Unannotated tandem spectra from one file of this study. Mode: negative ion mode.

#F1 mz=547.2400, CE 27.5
• (547.240,100)
• (85.028,34)
• (113.023,32)
• (71.013,29)
• (75.007,27)
• (59.013,20)
• (101.023,11)
• (87.008,10)
• (99.008,10)
• (89.023,9)
• (175.024,7)
• (72.992,6)
• (57.033,5)
• (73.028,4)
• (161.045,4)
• (83.013,4)
• (95.013,4)
• (115.003,4)
• (167.034,4)
• (96.959,2)
• (179.055,2)
• (117.018,2)
• (131.034,2)
• (97.028,2)
• (111.008,2)
• (119.034,2)
• (191.056,2)
• (173.044,2)

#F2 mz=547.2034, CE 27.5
• (135.029,100)
• (547.203,43)
• (59.013,38)
• (75.007,35)
• (249.113,27)
• (89.023,26)
• (205.123,25)
• (71.013,23)
• (429.176,14)
• (367.139,13)
• (101.023,10)
• (119.049,9)
• (161.133,9)
• (113.023,8)
• (119.034,7)
• (163.040,6)
• (72.992,5)
• (337.091,5)
• (85.028,5)
• (353.066,4)
• (175.039,4)
• (160.016,4)

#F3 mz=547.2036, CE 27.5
• (135.029,100)
• (96.959,70)
• (98.955,66)
• (59.013,54)
• (249.113,54)
• (75.007,41)
• (89.023,34)
• (71.012,32)
• (205.123,30)
• (300.027,30)
• (429.176,28)
• (271.025,19)
• (299.019,18)
• (161.133,16)
• (382.950,15)
• (113.024,14)
• (354.955,14)
• (101.023,13)
• (119.034,13)
• (255.030,12)
• (98.963,10)
• (367.140,10)
• (179.056,9)
• (85.028,8)
• (353.947,8)
• (243.029,8)
• (301.034,7)
• (72.992,7)

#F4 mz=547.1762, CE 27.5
• (369.134,100)
• (135.044,86)
• (179.034,54)
• (177.033,37)
• (143.045,20)
• (217.087,18)
• (59.013,16)
• (205.050,16)
• (109.028,14)
• (367.102,14)
• (123.044,13)
• (370.138,12)
• (119.049,11)
• (74.023,11)
• (71.013,10)
• (163.039,10)
• (85.028,10)
• (113.023,9)
• (151.039,8)
• (149.023,8)
• (341.087,8)
• (190.026,7)
• (203.071,7)
• (161.024,7)
• (193.035,7)
• (83.013,6)
• (75.008,6)
• (58.028,5)

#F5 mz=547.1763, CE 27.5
• (369.134,100)
• (177.033,35)
• (109.028,19)
• (143.045,19)
• (217.086,17)
• (59.013,15)
• (123.044,15)
• (71.013,13)
• (370.138,12)
• (85.028,12)
• (113.023,11)
• (74.023,11)
• (289.072,10)
• (75.008,9)
• (205.051,9)
• (205.086,6)
• (83.013,6)
• (149.024,6)
• (151.039,6)
• (269.047,6)
• (88.039,5)
• (203.071,5)
• (99.055,5)
• (325.144,5)
• (125.023,5)
• (97.028,5)
• (137.023,5)
• (247.061,5)

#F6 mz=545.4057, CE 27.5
• (335.332,100)
• (91.039,81)
• (379.322,60)
• (397.332,56)
• (471.369,51)
• (453.359,30)
• (59.013,27)
• (89.023,25)
• (336.335,13)
• (380.326,8)
• (472.371,7)
• (71.012,7)
• (398.337,6)
• (454.362,5)

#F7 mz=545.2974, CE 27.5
• (309.207,100)
• (253.093,42)
• (300.028,24)
• (59.013,23)
• (291.197,21)
• (97.028,21)
• (301.035,19)
• (447.094,18)
• (271.025,15)
• (101.023,12)
• (71.013,12)
• (171.102,12)
• (89.023,11)
• (310.210,9)
• (255.030,7)
• (113.023,7)
• (195.139,7)
• (137.096,7)
• (85.028,6)
• (161.044,6)
• (151.003,4)

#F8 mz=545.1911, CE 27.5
• (545.191,100)
• (80.964,61)
• (225.007,27)
• (94.980,15)
• (501.165,15)
• (164.986,12)
• (79.956,10)
• (71.013,8)
• (152.985,6)
• (148.991,6)
• (78.985,5)
• (122.975,4)
• (134.975,4)
• (125.023,4)
• (101.023,4)
• (206.997,4)
• (201.113,4)
• (249.077,4)
• (299.043,3)
• (106.980,3)
• (59.013,3)
• (85.028,3)
• (87.008,3)
• (527.179,3)
• (73.028,2)

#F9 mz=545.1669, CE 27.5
• (545.165,100)
• (398.101,74)
• (301.035,72)
• (299.020,49)
• (59.013,49)
• (399.108,46)
• (271.025,42)
• (85.028,36)
• (113.023,34)
• (75.007,33)
• (71.013,32)
• (300.027,27)
• (355.082,22)
• (151.003,18)
• (354.074,17)
• (255.030,13)
• (99.008,11)
• (87.007,10)
• (109.029,9)
• (101.023,9)
• (205.050,8)
• (89.023,8)
• (283.025,7)
• (501.140,7)
• (178.998,7)
• (302.039,7)
• (121.029,6)
• (57.033,5)

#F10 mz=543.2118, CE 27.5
• (543.212,100)
• (80.964,62)
• (225.007,18)
• (94.980,15)
• (71.013,11)
• (59.013,10)
• (164.986,10)
• (79.956,9)
• (148.991,7)
• (78.985,6)
• (152.985,6)
• (211.133,5)
• (122.975,5)
• (134.975,4)
• (101.023,4)
• (85.028,4)
• (125.023,4)
• (87.008,3)
• (353.066,3)
• (106.980,3)
• (73.028,3)
• (96.959,3)
• (299.044,3)

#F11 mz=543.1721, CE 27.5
• (121.028,100)
• (543.171,43)
• (75.007,21)
• (85.028,15)
• (71.013,13)
• (113.023,12)
• (99.008,8)
• (59.013,8)
• (421.135,8)
• (87.008,6)

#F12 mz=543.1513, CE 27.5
• (178.998,100)
• (151.003,60)
• (543.150,52)
• (353.067,37)
• (397.092,21)
• (215.071,19)
• (80.964,18)
• (107.013,16)
• (169.014,13)
• (125.023,12)
• (152.011,11)
• (59.013,11)
• (71.013,8)
• (63.023,8)
• (271.061,8)
• (83.013,8)
• (65.002,7)
• (379.084,6)
• (124.015,5)
• (223.061,5)
• (153.018,5)
• (300.028,5)
• (94.980,4)
• (173.045,4)
• (85.028,4)
• (113.023,4)
• (180.002,4)

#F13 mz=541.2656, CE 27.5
• (541.265,100)
• (291.197,38)
• (113.023,31)
• (59.013,29)
• (85.028,24)
• (174.016,24)
• (71.013,21)
• (75.008,15)
• (165.128,14)
• (99.008,12)
• (267.071,10)
• (87.007,8)
• (72.992,8)
• (175.024,7)
• (89.023,6)
• (247.206,6)
• (95.012,5)
• (209.117,5)
• (249.062,5)
• (523.257,4)
• (273.186,4)
• (225.113,4)
• (57.033,4)
• (78.958,4)
• (111.008,4)
• (61.987,3)
• (293.213,3)
• (313.229,3)

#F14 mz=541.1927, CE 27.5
• (541.192,100)
• (168.006,65)
• (125.023,58)
• (149.995,31)
• (124.016,24)
• (59.013,17)
• (71.013,8)
• (169.013,8)
• (123.008,7)
• (108.021,5)
• (509.206,5)
• (101.023,5)
• (97.028,4)
• (69.033,4)
• (183.139,4)
• (85.028,4)
• (152.011,4)
• (113.024,3)
• (109.028,3)
• (89.023,3)
• (151.001,3)

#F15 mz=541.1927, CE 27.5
• (541.192,100)
• (168.006,65)
• (125.023,58)
• (149.995,31)
• (124.016,24)
• (59.013,17)
• (71.013,8)
• (169.013,8)
• (123.008,7)
• (108.021,5)
• (509.206,5)
• (101.023,5)
• (97.028,4)
• (69.033,4)
• (183.139,4)
• (85.028,4)
• (152.011,4)
• (113.024,3)
• (109.028,3)
• (89.023,3)
• (151.001,3)

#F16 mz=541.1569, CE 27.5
• (319.082,100)
• (119.049,70)
• (163.039,58)
• (59.013,55)
• (173.045,40)
• (541.155,36)
• (145.029,30)
• (93.033,15)
• (233.066,14)
• (320.086,8)
• (137.023,6)
• (117.034,6)
• (155.034,5)
• (481.133,5)
• (71.012,4)

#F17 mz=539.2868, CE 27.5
• (59.013,100)
• (101.023,52)
• (73.028,50)
• (71.013,40)
• (152.995,27)
• (113.023,18)
• (78.958,16)
• (223.133,15)
• (83.013,15)
• (169.013,14)
• (89.023,13)
• (161.045,12)
• (125.023,12)
• (85.028,7)
• (539.285,7)
• (387.146,7)
• (241.012,6)
• (119.034,6)
• (289.072,6)
• (315.049,5)
• (211.133,5)

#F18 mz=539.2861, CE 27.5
• (59.013,100)
• (101.023,41)
• (71.013,41)
• (73.028,32)
• (113.023,20)
• (89.023,16)
• (161.045,11)
• (83.013,11)
• (85.028,8)
• (119.034,8)
• (497.276,7)

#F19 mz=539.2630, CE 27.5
• (539.263,100)
• (311.223,65)
• (152.995,56)
• (78.958,41)
• (293.212,16)
• (211.133,11)
• (171.102,8)
• (59.013,7)
• (312.226,6)
• (197.118,6)
• (227.032,6)
• (96.969,4)
• (139.112,4)
• (129.091,3)
• (171.006,3)
• (193.123,3)
• (199.133,3)
• (183.138,3)

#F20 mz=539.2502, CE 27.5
• (59.013,100)
• (211.134,88)
• (71.013,33)
• (193.050,25)
• (101.023,20)
• (134.036,19)
• (335.223,18)
• (89.023,17)
• (85.028,17)
• (113.023,16)
• (253.093,14)
• (160.016,13)
• (175.039,12)
• (479.270,11)
• (119.049,11)
• (169.086,11)
• (73.028,11)
• (447.224,9)
• (305.213,8)
• (163.039,8)
• (145.029,7)
• (377.196,7)
• (78.958,7)
• (72.992,6)
• (80.964,6)
• (183.138,6)
• (61.987,6)
• (83.013,6)

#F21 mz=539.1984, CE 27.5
• (539.198,100)
• (71.013,30)
• (113.023,29)
• (75.007,29)
• (85.028,25)
• (59.013,22)
• (89.023,11)
• (99.008,10)
• (87.008,10)
• (72.992,8)
• (101.023,7)
• (57.033,6)
• (115.002,5)
• (83.013,4)
• (111.007,4)
• (175.024,3)
• (521.186,3)
• (73.028,3)
• (191.055,3)
• (173.045,3)
• (119.034,2)
• (95.012,2)
• (193.035,2)
• (117.018,2)
• (495.173,2)
• (96.959,2)
• (481.773,2)
• (306.844,2)

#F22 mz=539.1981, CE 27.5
• (539.198,100)
• (85.028,26)
• (71.013,26)
• (75.007,24)
• (113.023,24)
• (59.013,13)
• (111.008,8)
• (87.008,8)
• (89.023,8)
• (99.008,7)
• (101.023,7)
• (72.992,7)
• (57.033,4)
• (73.028,3)
• (83.012,3)
• (115.002,3)
• (119.034,3)
• (95.013,2)
• (131.034,2)
• (157.013,2)
• (175.024,2)
• (363.165,2)
• (173.045,2)
• (521.188,2)
• (103.002,1)
• (129.018,1)
• (55.018,1)
• (97.028,1)

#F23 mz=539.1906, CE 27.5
• (152.995,100)
• (539.190,98)
• (78.958,67)
• (223.134,58)
• (59.013,42)
• (241.012,30)
• (315.049,19)
• (71.013,19)
• (73.028,18)
• (101.023,18)
• (195.138,15)
• (96.969,14)
• (223.001,12)
• (211.133,12)
• (205.123,10)
• (113.024,9)
• (83.013,6)
• (167.107,6)
• (89.023,6)
• (179.143,5)
• (69.033,5)
• (169.086,4)

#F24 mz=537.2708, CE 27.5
• (59.013,100)
• (73.028,52)
• (101.023,52)
• (71.013,43)
• (83.013,18)
• (113.023,16)
• (89.023,12)
• (311.020,11)
• (161.045,9)
• (85.028,6)
• (131.034,5)
• (125.024,4)

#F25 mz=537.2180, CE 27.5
• (537.218,100)
• (59.013,57)
• (113.023,18)
• (71.012,17)
• (249.062,15)
• (345.134,15)
• (85.028,14)
• (75.007,13)
• (519.206,10)
• (267.072,9)
• (227.128,8)
• (375.145,8)
• (99.007,8)
• (309.082,7)
• (137.023,7)
• (87.008,6)
• (89.023,5)
• (95.013,5)
• (287.150,5)
• (72.992,5)
• (151.003,4)
• (209.118,4)
• (109.028,4)
• (193.050,4)
• (151.039,3)
• (73.028,3)
• (57.033,3)
• (125.024,3)

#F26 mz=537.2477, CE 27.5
• (537.247,100)
• (152.995,57)
• (78.958,52)
• (309.207,42)
• (197.118,35)
• (291.197,26)
• (111.081,8)
• (227.033,7)
• (59.013,5)
• (211.134,5)
• (171.005,5)
• (165.128,5)
• (310.213,5)
• (171.102,4)
• (96.968,4)
• (169.122,3)
• (97.028,3)
• (245.042,2)
• (247.207,2)
• (292.200,2)
• (445.199,2)
• (209.117,2)

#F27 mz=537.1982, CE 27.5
• (59.013,100)
• (89.023,91)
• (71.013,65)
• (162.031,54)
• (177.055,42)
• (146.036,37)
• (119.034,34)
• (179.071,34)
• (101.023,31)
• (113.023,25)
• (164.047,23)
• (85.028,12)
• (179.055,11)
• (161.060,9)
• (195.066,7)
• (58.005,7)
• (72.992,7)
• (161.024,7)
• (145.029,5)
• (339.125,5)
• (143.034,5)
• (95.013,5)
• (87.008,4)

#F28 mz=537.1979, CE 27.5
• (327.124,100)
• (165.055,82)
• (150.031,78)
• (71.013,55)
• (89.023,54)
• (59.013,54)
• (149.024,49)
• (195.066,40)
• (113.023,26)
• (101.023,26)
• (164.047,22)
• (119.034,21)
• (179.055,20)
• (85.028,17)
• (312.100,17)
• (537.199,16)
• (122.037,11)
• (161.045,10)
• (328.127,10)
• (121.029,8)
• (489.178,7)
• (75.007,7)
• (180.042,7)
• (73.028,7)
• (95.013,4)
• (99.008,4)
• (143.034,4)
• (83.013,4)

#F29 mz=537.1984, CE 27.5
• (327.124,100)
• (339.124,33)
• (149.023,33)
• (165.055,31)
• (150.031,28)
• (59.013,26)
• (312.100,24)
• (195.066,21)
• (71.013,19)
• (89.023,19)
• (109.028,15)
• (151.039,13)
• (136.016,12)
• (328.127,11)
• (357.135,10)
• (297.113,10)
• (101.023,9)
• (279.066,9)
• (113.023,8)
• (119.034,8)
• (164.047,8)
• (267.066,7)
• (375.146,7)
• (121.028,7)
• (345.132,7)
• (294.089,6)
• (85.028,6)
• (146.036,6)

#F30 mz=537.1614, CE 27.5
• (153.018,100)
• (135.008,73)
• (109.028,29)
• (91.018,25)
• (168.006,25)
• (125.023,18)
• (149.995,16)
• (59.013,12)
• (124.016,10)
• (71.012,8)
• (331.067,8)
• (88.987,6)
• (190.026,5)
• (123.008,5)
• (89.023,4)
• (65.038,4)
• (85.028,4)
• (101.023,4)

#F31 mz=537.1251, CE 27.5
• (537.125,100)
• (168.006,63)
• (125.023,49)
• (149.995,41)
• (124.016,25)
• (331.067,18)
• (123.008,10)
• (169.013,9)
• (190.027,8)
• (205.050,8)
• (149.023,5)
• (164.047,5)
• (313.056,4)
• (151.002,4)
• (69.033,3)
• (137.024,3)
• (223.060,3)
• (97.028,3)
• (95.013,3)
• (175.003,3)

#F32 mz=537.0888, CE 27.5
• (88.987,100)
• (447.093,60)
• (300.028,36)
• (301.035,30)
• (60.992,17)
• (271.025,17)
• (255.029,9)
• (448.097,9)
• (151.003,7)
• (178.998,4)

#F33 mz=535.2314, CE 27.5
• (152.995,100)
• (535.231,66)
• (78.958,66)
• (209.118,22)
• (289.181,20)
• (307.192,14)
• (449.231,13)
• (245.191,7)
• (61.987,6)
• (96.969,6)
• (171.006,5)
• (97.065,5)
• (125.096,5)
• (227.032,4)
• (59.013,4)

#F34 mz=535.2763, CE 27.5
• (491.286,100)
• (59.013,92)
• (145.029,56)
• (449.276,45)
• (119.049,44)
• (71.013,42)
• (287.223,37)
• (163.039,30)
• (61.987,29)
• (75.008,28)
• (227.071,25)
• (307.083,24)
• (85.028,20)
• (113.023,18)
• (101.023,18)
• (89.023,17)
• (492.289,14)
• (431.264,14)
• (73.028,13)
• (87.008,12)
• (117.033,11)
• (99.007,10)
• (83.012,10)
• (152.994,10)
• (285.207,10)
• (72.992,8)
• (125.023,8)
• (151.002,7)

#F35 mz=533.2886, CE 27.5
• (365.270,100)
• (199.133,16)
• (533.289,13)
• (366.273,12)
• (279.197,9)
• (78.958,8)
• (347.259,8)
• (110.984,5)
• (185.022,5)

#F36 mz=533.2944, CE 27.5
• (533.294,100)
• (96.959,26)
• (59.012,5)
• (503.247,4)
• (71.013,3)
• (113.023,2)
• (85.028,1)
• (95.951,1)
• (79.956,1)
• (89.023,1)
• (101.023,1)
• (287.132,1)

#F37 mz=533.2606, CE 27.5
• (89.023,100)
• (59.013,95)
• (71.013,81)
• (119.034,37)
• (101.023,34)
• (113.023,27)
• (179.055,15)
• (85.028,13)
• (72.992,8)
• (161.044,7)
• (143.034,6)
• (95.013,6)
• (131.034,4)
• (87.008,4)

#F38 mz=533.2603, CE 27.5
• (101.023,100)
• (71.013,78)
• (59.013,76)
• (161.045,64)
• (89.023,63)
• (179.055,49)
• (113.023,40)
• (73.028,32)
• (119.034,24)
• (97.028,23)
• (143.034,21)
• (85.028,21)
• (83.013,16)
• (221.066,13)
• (263.077,11)
• (98.955,9)
• (96.959,8)
• (95.013,7)
• (131.034,7)
• (125.023,6)
• (55.018,6)
• (87.008,6)
• (115.039,4)

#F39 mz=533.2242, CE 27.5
• (533.221,100)
• (59.013,49)
• (113.023,49)
• (85.028,47)
• (75.007,43)
• (71.013,33)
• (99.008,15)
• (87.008,12)
• (101.023,8)
• (57.033,7)
• (72.992,7)
• (175.024,6)
• (73.028,6)
• (95.013,5)
• (89.023,5)
• (83.013,5)
• (329.067,4)
• (96.959,4)
• (115.003,4)
• (377.072,3)
• (299.020,3)
• (429.214,3)
• (55.018,3)
• (117.018,2)
• (315.181,2)
• (161.045,2)
• (157.014,2)
• (103.003,2)

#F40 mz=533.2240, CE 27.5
• (533.225,100)
• (59.013,43)
• (113.023,43)
• (75.007,38)
• (85.028,37)
• (71.013,28)
• (99.008,15)
• (87.008,9)
• (101.023,8)
• (175.024,7)
• (57.033,6)
• (73.028,6)
• (72.992,6)
• (95.013,5)
• (89.023,5)
• (96.959,5)
• (161.045,4)
• (377.072,4)
• (429.211,3)
• (129.018,3)
• (115.003,3)
• (83.013,3)
• (117.018,2)
• (315.182,2)
• (69.033,2)
• (157.013,2)

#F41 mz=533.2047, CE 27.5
• (387.166,100)
• (145.029,79)
• (59.013,56)
• (119.049,38)
• (533.209,26)
• (163.039,24)
• (117.034,22)
• (71.013,14)
• (89.023,11)
• (101.023,10)
• (207.102,8)
• (388.170,8)
• (113.023,7)
• (120.053,7)
• (205.050,7)
• (85.028,6)
• (163.112,5)
• (191.034,5)
• (164.043,4)
• (161.060,4)
• (146.032,4)

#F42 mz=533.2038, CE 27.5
• (387.166,100)
• (145.029,92)
• (59.013,74)
• (533.206,38)
• (117.034,24)
• (71.013,21)
• (89.023,15)
• (119.049,15)
• (163.039,13)
• (101.023,12)
• (113.023,11)
• (207.102,9)
• (85.028,9)
• (388.171,9)
• (73.028,8)
• (119.035,7)
• (96.959,6)
• (75.008,6)
• (163.112,5)
• (205.050,5)
• (146.032,4)
• (161.060,4)

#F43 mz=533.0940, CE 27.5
• (96.959,100)
• (119.049,56)
• (163.039,46)
• (285.040,38)
• (59.013,28)
• (353.103,27)
• (120.053,25)
• (164.042,24)
• (284.033,21)
• (255.030,18)
• (71.013,17)
• (503.246,17)
• (190.027,13)
• (160.039,13)
• (369.109,11)
• (489.103,11)
• (89.023,11)
• (329.067,10)
• (328.058,10)
• (313.035,9)
• (101.023,9)
• (205.050,8)
• (191.032,8)
• (270.017,8)
• (113.023,7)
• (271.026,7)
• (338.080,7)
• (368.106,7)

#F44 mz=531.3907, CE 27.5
• (321.316,100)
• (91.039,82)
• (365.306,57)
• (383.317,52)
• (457.353,52)
• (59.013,30)
• (439.343,30)
• (89.023,25)
• (322.319,14)
• (71.013,10)
• (384.319,8)
• (458.359,8)
• (366.309,6)
• (440.348,5)

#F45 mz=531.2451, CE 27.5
• (531.244,100)
• (85.028,36)
• (71.013,34)
• (113.023,31)
• (59.013,31)
• (75.007,31)
• (101.023,14)
• (301.035,13)
• (300.028,11)
• (99.008,10)
• (89.023,9)
• (87.008,9)
• (73.028,7)
• (433.079,7)
• (109.029,7)
• (271.025,6)
• (83.013,6)
• (95.013,6)
• (152.011,5)
• (72.992,5)
• (57.033,5)
• (108.020,5)
• (161.045,5)
• (255.030,4)
• (151.003,3)
• (179.056,3)
• (115.002,3)
• (153.018,3)

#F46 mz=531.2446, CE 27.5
• (531.238,100)
• (219.175,43)
• (71.013,38)
• (59.013,35)
• (85.028,27)
• (113.023,26)
• (75.008,20)
• (249.062,15)
• (73.028,12)
• (99.008,12)
• (101.023,12)
• (513.233,11)
• (89.023,11)
• (263.166,9)
• (87.008,7)
• (267.072,6)
• (72.992,6)
• (95.013,6)
• (309.208,5)
• (301.034,5)
• (83.013,5)
• (291.196,5)
• (300.027,5)
• (271.025,4)
• (57.033,4)
• (148.089,4)
• (175.024,3)
• (151.003,3)

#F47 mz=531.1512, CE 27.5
• (119.049,100)
• (163.039,48)
• (353.088,28)
• (191.034,26)
• (190.026,19)
• (205.050,19)
• (176.011,19)
• (531.150,19)
• (367.103,17)
• (177.055,17)
• (175.003,9)
• (209.045,5)
• (150.031,4)
• (145.028,4)

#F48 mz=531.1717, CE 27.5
• (69.033,100)
• (185.009,86)
• (99.008,25)
• (97.028,18)
• (531.169,9)
• (141.019,8)
• (345.156,6)
• (59.013,5)
• (55.018,4)

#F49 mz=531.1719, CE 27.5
• (69.033,100)
• (185.008,84)
• (99.008,25)
• (97.028,21)
• (59.012,11)
• (531.169,9)
• (141.019,9)
• (71.013,8)
• (345.155,5)
• (113.024,5)
• (85.028,5)

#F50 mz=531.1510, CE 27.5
• (193.050,100)
• (134.036,94)
• (323.077,56)
• (178.026,52)
• (175.039,50)
• (161.023,42)
• (337.093,42)
• (253.050,41)
• (160.016,39)
• (149.060,26)
• (133.029,20)
• (531.149,20)
• (192.042,18)
• (137.023,15)
• (59.012,12)
• (179.034,12)
• (135.045,11)
• (132.021,8)
• (71.013,8)
• (207.066,7)
• (113.023,7)
• (209.060,6)
• (221.045,6)
• (85.028,5)
• (194.053,5)
• (338.099,5)
• (167.050,4)

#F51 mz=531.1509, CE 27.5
• (193.050,100)
• (134.036,98)
• (175.039,55)
• (323.077,54)
• (178.026,51)
• (161.024,46)
• (145.029,43)
• (160.016,43)
• (337.093,39)
• (531.150,30)
• (149.060,27)
• (59.013,22)
• (133.029,22)
• (192.042,17)
• (137.024,17)
• (135.045,14)
• (179.034,14)
• (71.013,13)
• (117.033,12)
• (132.020,9)
• (85.028,7)
• (207.065,7)
• (163.039,6)
• (119.049,6)
• (139.039,6)
• (113.023,6)
• (89.023,5)
• (205.050,5)

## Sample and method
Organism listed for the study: Albizia julibrissin
Acquired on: Q Exactive
Dataset: Reference metabolome of Albizia julibrissin, several tissues, redundant spectra removed
